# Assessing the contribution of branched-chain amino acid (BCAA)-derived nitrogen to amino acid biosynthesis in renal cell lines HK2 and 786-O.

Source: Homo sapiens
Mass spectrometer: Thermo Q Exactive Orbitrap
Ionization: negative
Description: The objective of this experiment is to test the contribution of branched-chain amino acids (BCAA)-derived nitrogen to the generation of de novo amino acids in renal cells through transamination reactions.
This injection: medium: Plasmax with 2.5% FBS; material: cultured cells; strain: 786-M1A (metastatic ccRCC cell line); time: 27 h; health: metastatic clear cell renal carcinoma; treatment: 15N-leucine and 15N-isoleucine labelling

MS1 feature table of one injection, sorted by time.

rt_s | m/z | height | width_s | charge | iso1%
317 | 105.019 | 2.0e5 | 38 | - | -
317 | 219.186 | 8.8e4 | 27 | - | -
320 | 138.019 | 6.0e5 | 5 | - | -
320 | 78.919 | 2.4e5 | 13 | - | -
321 | 169.849 | 6.8e5 | 22 | - | -
321 | 102.056 | 2.2e5 | 82 | - | -
321 | 117.068 | 1.7e5 | 8 | - | -
321 | 94.993 | 6.3e4 | 24 | - | -
322 | 144.975 | 2.7e5 | 10 | - | -
322 | 96.984 | 6.5e4 | 169 | - | -
322 | 194.939 | 5.8e4 | 32 | - | -
324 | 125.899 | 2.0e5 | 9 | - | -
324 | 184.967 | 1.9e5 | 191 | - | -
324 | 292.891 | 7.3e4 | 112 | - | -
325 | 116.071 | 2.7e5 | 7 | - | -
326 | 167.851 | 6.1e5 | 13 | - | -
326 | 138.019 | 6.0e5 | 10 | - | -
326 | 76.970 | 2.2e5 | 5 | - | -
326 | 268.923 | 7.4e4 | 31 | - | -
328 | 140.919 | 3.7e5 | 9 | - | -
328 | 142.917 | 3.1e5 | 10 | - | -
328 | 117.068 | 2.1e5 | 6 | - | -
328 | 312.010 | 6.1e4 | 26 | - | -
329 | 220.766 | 1.7e5 | 22 | - | -
330 | 167.851 | 7.3e5 | 5 | - | -
330 | 80.917 | 7.3e5 | 12 | - | -
330 | 121.029 | 6.9e5 | 19 | - | -
330 | 154.947 | 5.4e5 | 14 | - | -
330 | 243.061 | 1.3e5 | 19 | - | -
330 | 400.867 | 1.1e5 | 27 | - | -
330 | 260.779 | 1.1e5 | 18 | - | -
330 | 251.779 | 8.5e4 | 18 | - | -
330 | 160.849 | 8.5e4 | 23 | - | -
330 | 266.740 | 5.3e4 | 27 | - | -
331 | 135.029 | 5.0e5 | 6 | - | -
331 | 300.008 | 2.1e5 | 23 | - | -
331 | 102.056 | 2.0e5 | 11 | - | -
331 | 98.024 | 1.9e5 | 14 | - | -
331 | 249.781 | 1.6e5 | 20 | - | -
331 | 146.082 | 7.7e4 | 20 | - | -
331 | 158.851 | 5.9e4 | 23 | - | -
333 | 224.762 | 2.8e5 | 22 | - | -
333 | 302.006 | 2.1e5 | 22 | - | -
333 | 244.905 | 5.0e4 | 35 | - | -
334 | 222.764 | 4.0e5 | 22 | - | -
334 | 171.847 | 3.9e5 | 19 | - | -
334 | 258.781 | 1.8e5 | 20 | - | -
334 | 219.164 | 8.9e4 | 13 | - | -
334 | 226.760 | 6.7e4 | 20 | - | -
334 | 94.992 | 5.5e4 | 8 | - | -
335 | 332.858 | 3.5e5 | 21 | 1 | 17
335 | 144.975 | 2.6e5 | 27 | - | -
335 | 256.783 | 1.1e5 | 18 | - | -
335 | 253.883 | 8.6e4 | 18 | - | -
335 | 247.783 | 8.3e4 | 22 | - | -
335 | 200.053 | 5.3e4 | 17 | - | -
337 | 138.019 | 6.6e5 | 10 | - | -
337 | 330.860 | 3.0e5 | 21 | 1 | 17
337 | 76.970 | 2.2e5 | 17 | - | -
337 | 117.068 | 2.2e5 | 9 | - | -
337 | 256.878 | 6.6e4 | 17 | - | -
337 | 267.747 | 6.4e4 | 19 | - | -
337 | 268.739 | 5.0e4 | 32 | - | -
338 | 252.883 | 8.0e5 | 21 | - | -
338 | 78.919 | 7.6e5 | 19 | - | -
338 | 140.919 | 5.5e5 | 13 | - | -
338 | 142.917 | 5.3e5 | 13 | - | -
338 | 95.980 | 3.2e5 | 26 | - | -
338 | 258.981 | 1.3e5 | 14 | - | -
338 | 182.824 | 1.2e5 | 21 | - | -
338 | 260.979 | 1.2e5 | 14 | - | -
338 | 255.881 | 9.6e4 | 17 | - | -
338 | 156.063 | 6.7e4 | 13 | - | -
338 | 269.745 | 6.0e4 | 13 | - | -
339 | 165.894 | 2.9e5 | 27 | - | -
339 | 184.822 | 7.4e4 | 12 | - | -
339 | 220.007 | 5.3e4 | 22 | - | -
340 | 163.896 | 3.2e5 | 24 | - | -
340 | 125.125 | 3.1e5 | 10 | - | -
340 | 263.182 | 1.3e5 | 14 | - | -
340 | 290.036 | 1.1e5 | 18 | - | -
340 | 164.114 | 9.5e4 | 15 | - | -
340 | 255.132 | 7.9e4 | 8 | - | -
340 | 208.104 | 6.7e4 | 17 | - | -
340 | 180.826 | 6.4e4 | 19 | - | -
342 | 132.867 | 1.8e5 | 4 | - | -
346 | 178.814 | 4.5e5 | 18 | - | -
346 | 127.897 | 2.5e5 | 18 | - | -
346 | 223.797 | 2.3e5 | 13 | - | -
346 | 221.800 | 1.7e5 | 13 | - | -
346 | 298.086 | 1.5e5 | 18 | - | -
346 | 225.795 | 1.3e5 | 10 | - | -
346 | 271.232 | 8.6e4 | 13 | - | -
347 | 134.894 | 6.7e5 | 5 | - | -
347 | 76.970 | 2.0e5 | 9 | - | -
347 | 180.812 | 2.0e5 | 14 | - | -
348 | 117.068 | 3.0e5 | 12 | 1 | 6
348 | 176.817 | 2.8e5 | 18 | - | -
348 | 123.115 | 2.2e5 | 22 | - | -
348 | 174.029 | 1.3e5 | 10 | - | -
349 | 182.080 | 2.2e5 | 11 | - | -
349 | 197.807 | 1.9e5 | 24 | - | -
349 | 136.877 | 1.6e5 | 8 | - | -
349 | 138.875 | 1.5e5 | 16 | - | -
349 | 213.783 | 1.4e5 | 14 | - | -
349 | 199.804 | 1.1e5 | 21 | - | -
349 | 286.890 | 7.2e4 | 11 | - | -
349 | 176.027 | 5.0e4 | 10 | - | -
351 | 246.897 | 9.3e4 | 13 | - | -
351 | 211.785 | 7.3e4 | 13 | - | -
352 | 94.925 | 2.9e5 | 5 | - | -
352 | 184.077 | 7.6e4 | 11 | - | -
352 | 140.872 | 6.0e4 | 14 | - | -
353 | 215.781 | 1.0e5 | 15 | - | -
353 | 180.925 | 8.7e4 | 13 | - | -
353 | 219.186 | 7.9e4 | 8 | - | -
353 | 219.209 | 5.7e4 | 22 | - | -
353 | 269.054 | 5.3e4 | 13 | - | -
355 | 119.947 | 2.0e5 | 18 | - | -
355 | 174.828 | 1.1e5 | 26 | - | -
355 | 121.944 | 9.4e4 | 20 | - | -
356 | 135.894 | 2.4e5 | 9 | - | -
356 | 198.892 | 7.4e4 | 11 | - | -
356 | 258.847 | 5.7e4 | 6 | - | -
356 | 256.850 | 5.2e4 | 9 | - | -
356 | 124.117 | 5.2e4 | 9 | - | -
357 | 442.865 | 5.0e4 | 18 | - | -
358 | 121.029 | 6.8e5 | 11 | - | -
358 | 129.092 | 4.8e5 | 22 | - | -
358 | 173.828 | 4.7e5 | 35 | - | -
358 | 76.970 | 2.0e5 | 14 | - | -
358 | 230.986 | 5.9e4 | 13 | - | -
360 | 367.884 | 5.4e4 | 11 | - | -
361 | 130.957 | 4.7e5 | 6 | - | -
361 | 170.833 | 4.3e5 | 40 | - | -
361 | 365.887 | 9.0e4 | 24 | - | -
361 | 232.984 | 5.8e4 | 10 | - | -
361 | 250.834 | 5.4e4 | 11 | - | -
362 | 100.985 | 5.9e5 | 9 | - | -
362 | 168.836 | 2.7e5 | 43 | - | -
362 | 154.036 | 2.3e5 | 44 | - | -
362 | 346.878 | 1.8e5 | 25 | 1 | 23
362 | 151.061 | 1.3e5 | 21 | - | -
363 | 172.829 | 2.1e5 | 40 | - | -
363 | 174.839 | 9.5e4 | 24 | - | -
363 | 172.842 | 8.9e4 | 25 | - | -
365 | 208.923 | 8.4e4 | 14 | - | -
365 | 155.865 | 7.1e4 | 30 | - | -
366 | 268.900 | 5.7e5 | 46 | - | -
366 | 255.034 | 3.0e5 | 18 | - | -
366 | 111.020 | 1.8e5 | 11 | - | -
366 | 333.011 | 1.5e5 | 16 | - | -
366 | 269.900 | 1.1e5 | 48 | - | -
366 | 348.875 | 8.1e4 | 25 | - | -
366 | 147.029 | 8.0e4 | 39 | - | -
366 | 411.088 | 6.8e4 | 25 | - | -
367 | 121.029 | 6.7e5 | 18 | - | -
367 | 256.058 | 4.4e5 | 43 | 1 | 11
367 | 132.954 | 3.3e5 | 34 | - | -
367 | 115.059 | 3.3e5 | 6 | - | -
367 | 161.045 | 8.7e4 | 33 | - | -
367 | 254.038 | 7.4e4 | 20 | - | -
367 | 76.959 | 7.1e4 | 38 | - | -
367 | 175.825 | 6.1e4 | 26 | - | -
368 | 116.071 | 7.8e5 | 10 | - | -
368 | 115.053 | 6.3e5 | 5 | - | -
368 | 138.860 | 3.5e5 | 19 | - | -
368 | 153.868 | 8.4e4 | 34 | - | -
368 | 140.071 | 8.4e4 | 46 | - | -
368 | 96.960 | 6.6e4 | 28 | - | -
370 | 189.076 | 1.1e5 | 38 | - | -
370 | 126.905 | 8.8e4 | 38 | - | -
370 | 261.054 | 5.2e4 | 31 | - | -
371 | 111.020 | 2.9e5 | 5 | - | -
371 | 76.970 | 1.7e5 | 16 | - | -
371 | 118.951 | 1.3e5 | 44 | - | -
371 | 211.133 | 7.0e4 | 29 | - | -
371 | 114.051 | 5.7e4 | 11 | - | -
372 | 386.181 | 5.5e4 | 5 | - | -
372 | 149.045 | 5.1e4 | 6 | - | -
373 | 130.957 | 6.8e5 | 13 | - | -
373 | 103.999 | 5.2e5 | 43 | - | -
373 | 212.023 | 3.0e5 | 34 | - | -
373 | 96.977 | 1.6e5 | 9 | - | -
375 | 270.898 | 2.7e5 | 45 | - | -
375 | 116.079 | 1.0e5 | 80 | - | -
375 | 112.017 | 9.7e4 | 7 | - | -
375 | 239.129 | 7.0e4 | 55 | - | -
375 | 215.055 | 6.2e4 | 15 | - | -
376 | 141.923 | 2.5e5 | 94 | - | -
376 | 227.128 | 8.7e4 | 39 | - | -
376 | 419.176 | 6.7e4 | 19 | - | -
376 | 215.092 | 5.6e4 | 15 | - | -
376 | 138.890 | 5.2e4 | 10 | - | -
377 | 191.019 | 8.6e4 | 26 | - | -
377 | 219.163 | 8.2e4 | 57 | - | -
377 | 201.076 | 6.9e4 | 40 | - | -
377 | 224.069 | 5.7e4 | 26 | - | -
377 | 156.865 | 5.1e4 | 19 | - | -
378 | 121.029 | 5.8e5 | 8 | - | -
378 | 135.894 | 4.8e5 | 41 | - | -
378 | 331.149 | 1.7e5 | 38 | 1 | 22
378 | 174.828 | 8.6e4 | 5 | - | -
378 | 226.108 | 8.2e4 | 30 | - | -
378 | 397.197 | 6.4e4 | 25 | - | -
378 | 276.101 | 5.9e4 | 31 | - | -
380 | 91.022 | 7.9e5 | 11 | - | -
380 | 154.868 | 2.5e5 | 31 | - | -
380 | 242.103 | 1.6e5 | 34 | - | -
380 | 96.977 | 1.3e5 | 25 | - | -
380 | 112.017 | 1.3e5 | 6 | - | -
380 | 223.108 | 7.2e4 | 23 | - | -
380 | 307.165 | 6.5e4 | 31 | - | -
380 | 331.983 | 5.2e4 | 15 | - | -
381 | 156.066 | 8.9e4 | 43 | - | -
381 | 114.052 | 7.8e4 | 18 | - | -
381 | 162.838 | 6.9e4 | 31 | - | -
381 | 82.954 | 6.7e4 | 5 | - | -
381 | 132.862 | 5.5e4 | 15 | - | -
382 | 238.127 | 5.1e5 | 39 | - | -
382 | 132.900 | 2.1e5 | 48 | - | -
382 | 99.925 | 2.0e5 | 74 | - | -
382 | 330.155 | 9.2e4 | 31 | - | -
382 | 244.118 | 9.0e4 | 40 | - | -
382 | 236.104 | 6.1e4 | 22 | - | -
382 | 202.071 | 5.3e4 | 23 | - | -
383 | 275.097 | 3.9e5 | 33 | - | -
383 | 177.033 | 1.2e5 | 28 | - | -
383 | 233.102 | 8.3e4 | 41 | - | -
383 | 112.023 | 6.4e4 | 23 | - | -
385 | 152.871 | 3.5e5 | 36 | - | -
385 | 328.167 | 1.8e5 | 35 | 1 | 20
385 | 417.179 | 1.8e5 | 39 | - | -
385 | 126.905 | 9.2e4 | 10 | - | -
385 | 361.974 | 5.4e4 | 33 | - | -
386 | 293.175 | 6.6e5 | 44 | 1 | 18
386 | 329.152 | 4.4e5 | 35 | - | -
386 | 388.711 | 1.1e5 | 33 | - | -
386 | 260.128 | 9.6e4 | 29 | - | -
387 | 124.121 | 5.7e5 | 23 | - | -
387 | 204.087 | 1.6e5 | 28 | - | -
387 | 76.970 | 1.4e5 | 8 | - | -
387 | 187.097 | 8.1e4 | 9 | - | -
387 | 159.066 | 7.8e4 | 29 | - | -
387 | 146.045 | 7.7e4 | 38 | - | -
387 | 174.828 | 6.2e4 | 11 | - | -
387 | 316.139 | 5.9e4 | 26 | - | -
387 | 448.667 | 5.4e4 | 23 | - | -
387 | 145.028 | 5.4e4 | 21 | - | -
388 | 266.803 | 4.2e5 | 41 | - | -
388 | 326.759 | 3.3e5 | 36 | - | -
388 | 330.753 | 1.2e5 | 36 | - | -
388 | 506.624 | 7.5e4 | 29 | - | -
388 | 125.900 | 6.6e4 | 13 | - | -
390 | 112.017 | 3.0e5 | 21 | - | -
390 | 208.944 | 1.8e5 | 16 | - | -
390 | 324.761 | 1.4e5 | 36 | - | -
390 | 99.970 | 9.0e4 | 46 | - | -
390 | 564.583 | 8.5e4 | 21 | - | -
390 | 208.967 | 6.6e4 | 6 | - | -
390 | 418.182 | 5.3e4 | 20 | - | -
390 | 162.040 | 5.1e4 | 19 | - | -
391 | 290.905 | 2.4e5 | 19 | - | -
391 | 502.631 | 1.9e5 | 29 | - | -
391 | 444.672 | 1.9e5 | 31 | - | -
391 | 384.717 | 1.8e5 | 31 | - | -
391 | 504.628 | 1.5e5 | 29 | - | -
391 | 558.592 | 7.5e4 | 15 | - | -
391 | 618.547 | 6.2e4 | 15 | - | -
391 | 367.885 | 5.7e4 | 18 | - | -
392 | 364.888 | 6.3e5 | 20 | 1 | 20
392 | 212.928 | 6.2e5 | 19 | - | -
392 | 390.885 | 3.9e5 | 21 | 1 | 31
392 | 328.756 | 2.7e5 | 34 | - | -
392 | 150.032 | 1.8e5 | 16 | - | -
392 | 562.587 | 1.6e5 | 18 | - | -
392 | 446.670 | 1.5e5 | 28 | - | -
392 | 442.675 | 1.3e5 | 34 | - | -
392 | 382.720 | 8.9e4 | 33 | - | -
392 | 389.888 | 8.8e4 | 21 | - | -
392 | 162.842 | 8.4e4 | 14 | - | -
392 | 164.839 | 7.7e4 | 19 | - | -
392 | 622.541 | 5.9e4 | 10 | - | -
392 | 440.678 | 5.7e4 | 21 | - | -
394 | 215.041 | 7.1e5 | 11 | 1 | 8
394 | 183.015 | 3.6e5 | 11 | - | -
394 | 140.010 | 3.6e5 | 10 | - | -
394 | 335.901 | 3.3e5 | 23 | - | -
394 | 173.957 | 2.7e5 | 21 | - | -
394 | 356.914 | 2.3e5 | 27 | - | -
394 | 251.018 | 2.2e5 | 11 | - | -
394 | 132.886 | 1.9e5 | 5 | - | -
394 | 272.794 | 1.9e5 | 41 | - | -
394 | 391.025 | 1.8e5 | 15 | - | -
394 | 386.714 | 1.8e5 | 33 | - | -
394 | 239.003 | 1.7e5 | 29 | - | -
394 | 346.878 | 1.7e5 | 14 | - | -
394 | 207.978 | 1.6e5 | 9 | - | -
394 | 560.590 | 1.6e5 | 28 | - | -
394 | 209.975 | 1.3e5 | 9 | - | -
394 | 205.074 | 1.3e5 | 19 | - | -
394 | 500.634 | 1.2e5 | 29 | - | -
394 | 316.980 | 1.0e5 | 14 | - | -
394 | 152.029 | 8.9e4 | 11 | - | -
394 | 318.060 | 8.5e4 | 11 | - | -
394 | 136.877 | 8.4e4 | 11 | - | -
394 | 304.015 | 7.4e4 | 29 | - | -
394 | 620.544 | 7.3e4 | 14 | - | -
394 | 413.878 | 7.2e4 | 10 | - | -
394 | 253.015 | 6.6e4 | 11 | - | -
394 | 284.774 | 6.1e4 | 24 | - | -
394 | 444.862 | 5.1e4 | 11 | - | -
395 | 268.800 | 7.8e5 | 39 | - | -
395 | 270.797 | 5.1e5 | 40 | - | -
395 | 154.947 | 4.5e5 | 13 | - | -
395 | 233.923 | 4.1e5 | 28 | - | -
395 | 380.904 | 3.2e5 | 23 | 1 | 29
395 | 414.875 | 3.2e5 | 15 | 1 | 21
395 | 440.871 | 3.0e5 | 19 | 1 | 36
395 | 396.864 | 2.8e5 | 16 | - | -
395 | 253.941 | 2.2e5 | 38 | - | -
395 | 210.841 | 1.9e5 | 40 | - | -
395 | 379.908 | 1.9e5 | 19 | - | -
395 | 174.954 | 1.7e5 | 21 | - | -
395 | 439.874 | 1.6e5 | 18 | - | -
395 | 469.002 | 1.3e5 | 10 | 1 | 47
395 | 138.875 | 9.1e4 | 14 | - | -
395 | 483.881 | 9.1e4 | 7 | - | -
395 | 262.783 | 8.6e4 | 18 | - | -
395 | 484.878 | 8.5e4 | 7 | - | -
395 | 208.964 | 7.8e4 | 16 | - | -
395 | 517.851 | 7.6e4 | 7 | - | -
395 | 562.856 | 7.2e4 | 11 | - | -
395 | 347.137 | 7.2e4 | 10 | - | -
395 | 189.095 | 6.8e4 | 28 | - | -
395 | 390.028 | 6.7e4 | 5 | - | -
395 | 421.929 | 6.4e4 | 24 | - | -
395 | 208.920 | 6.2e4 | 11 | - | -
395 | 395.867 | 6.1e4 | 13 | - | -
395 | 252.923 | 5.5e4 | 11 | - | -
395 | 561.858 | 5.2e4 | 9 | - | -
396 | 169.098 | 6.2e5 | 16 | 1 | 12
396 | 234.930 | 4.3e5 | 39 | - | -
396 | 132.946 | 3.8e5 | 20 | - | -
396 | 366.885 | 3.1e5 | 16 | - | -
396 | 234.921 | 2.4e5 | 43 | - | -
396 | 310.901 | 2.1e5 | 43 | 1 | 23
396 | 316.901 | 1.4e5 | 39 | - | -
396 | 154.880 | 1.4e5 | 23 | - | -
396 | 518.848 | 1.4e5 | 13 | 1 | 38
396 | 474.841 | 1.3e5 | 7 | - | -
396 | 292.891 | 1.3e5 | 29 | - | -
396 | 306.076 | 1.2e5 | 21 | - | -
396 | 212.838 | 1.1e5 | 35 | - | -
396 | 458.882 | 1.1e5 | 14 | 1 | 37
396 | 247.060 | 7.7e4 | 51 | - | -
396 | 301.931 | 5.7e4 | 22 | - | -
396 | 155.946 | 5.7e4 | 19 | - | -
396 | 264.780 | 5.5e4 | 15 | - | -
396 | 108.937 | 5.5e4 | 48 | - | -
396 | 419.932 | 5.3e4 | 13 | - | -
397 | 311.911 | 7.6e5 | 41 | - | -
397 | 130.889 | 7.2e5 | 34 | 1 | 12
397 | 128.892 | 6.3e5 | 7 | 1 | 15
397 | 174.946 | 4.0e5 | 20 | - | -
397 | 152.883 | 3.6e5 | 32 | - | -
397 | 315.904 | 2.2e5 | 41 | - | -
397 | 208.845 | 1.6e5 | 41 | - | -
397 | 134.943 | 1.4e5 | 25 | - | -
397 | 128.900 | 7.9e4 | 41 | - | -
397 | 436.888 | 7.1e4 | 24 | - | -
397 | 204.825 | 5.9e4 | 11 | - | -
397 | 328.924 | 5.2e4 | 34 | - | -
397 | 510.874 | 5.1e4 | 9 | - | -
399 | 248.053 | 3.4e5 | 56 | - | -
399 | 76.970 | 1.5e5 | 29 | - | -
399 | 370.867 | 9.1e4 | 19 | - | -
399 | 397.864 | 8.8e4 | 14 | - | -
399 | 235.930 | 7.6e4 | 39 | - | -
399 | 154.928 | 6.6e4 | 14 | - | -
399 | 255.937 | 5.6e4 | 33 | - | -
399 | 92.925 | 5.4e4 | 15 | - | -
399 | 260.786 | 5.3e4 | 16 | - | -
399 | 306.012 | 5.1e4 | 16 | - | -
399 | 134.883 | 5.0e4 | 11 | - | -
400 | 146.866 | 3.7e5 | 34 | - | -
400 | 150.886 | 3.5e5 | 42 | - | -
400 | 236.927 | 1.9e5 | 38 | - | -
400 | 355.918 | 8.5e4 | 30 | - | -
400 | 363.970 | 6.5e4 | 19 | - | -
401 | 144.869 | 3.8e5 | 34 | - | -
401 | 406.901 | 1.8e5 | 41 | - | -
401 | 434.891 | 1.5e5 | 35 | - | -
401 | 96.977 | 1.3e5 | 13 | - | -
401 | 302.927 | 9.5e4 | 34 | - | -
401 | 358.911 | 7.5e4 | 24 | - | -
401 | 242.960 | 5.6e4 | 23 | - | -
402 | 96.960 | 1.3e5 | 11 | - | -
402 | 195.810 | 9.1e4 | 6 | - | -
402 | 160.841 | 7.9e4 | 14 | - | -
